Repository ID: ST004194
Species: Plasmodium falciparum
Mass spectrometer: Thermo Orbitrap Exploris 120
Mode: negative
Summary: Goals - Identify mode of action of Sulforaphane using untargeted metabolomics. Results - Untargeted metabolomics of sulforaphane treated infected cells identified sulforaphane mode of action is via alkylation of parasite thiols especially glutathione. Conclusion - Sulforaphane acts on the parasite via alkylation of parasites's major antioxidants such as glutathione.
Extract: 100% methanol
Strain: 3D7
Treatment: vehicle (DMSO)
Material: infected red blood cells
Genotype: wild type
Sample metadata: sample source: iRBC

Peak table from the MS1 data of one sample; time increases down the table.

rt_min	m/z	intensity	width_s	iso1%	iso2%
2.66	712.524	1.7e5	22	-	-
2.66	709.505	1.3e5	20	-	-
2.66	710.477	1.1e5	40	-	-
2.66	85.029	1.1e5	20	-	-
2.66	830.556	1.0e5	15	-	-
2.66	586.352	9.1e4	9	-	-
2.67	509.289	4.5e5	32	-	-
2.67	560.336	3.0e5	27	-	-
2.67	588.331	1.2e5	22	-	-
2.69	638.509	6.2e5	53	-	-
2.69	537.508	5.7e5	47	-	-
2.69	304.236	5.6e5	37	-	-
2.69	866.556	5.0e5	34	-	-
2.69	327.233	2.9e5	15	-	-
2.69	284.210	2.5e5	20	-	-
2.69	633.474	2.0e5	24	-	-
2.69	307.264	1.4e5	23	-	-
2.69	681.510	1.4e5	26	-	-
2.69	684.493	1.4e5	34	-	-
2.69	858.586	1.2e5	13	-	-
2.69	658.478	1.2e5	21	-	-
2.69	153.992	9.8e4	10	-	-
2.69	623.490	9.5e4	45	-	-
2.69	651.521	8.0e4	19	-	-
2.70	635.490	6.9e5	27	-	-
2.70	759.574	1.1e5	11	-	-
2.70	255.245	9.3e4	6	-	-
2.70	607.494	8.8e4	10	-	-
2.72	638.545	2.7e5	17	-	-
2.72	297.280	2.3e5	35	-	-
2.72	726.509	1.2e5	53	-	-
2.72	803.563	1.1e5	16	-	-
2.73	685.505	6.8e5	26	-	-
2.73	283.256	5.1e5	12	-	-
2.73	534.489	3.8e5	38	-	-
2.73	894.587	3.3e5	35	65	-
2.73	655.495	2.3e5	33	-	-
2.73	295.264	2.1e5	21	-	-
2.73	309.222	2.1e5	30	-	-
2.73	804.540	2.0e5	22	-	-
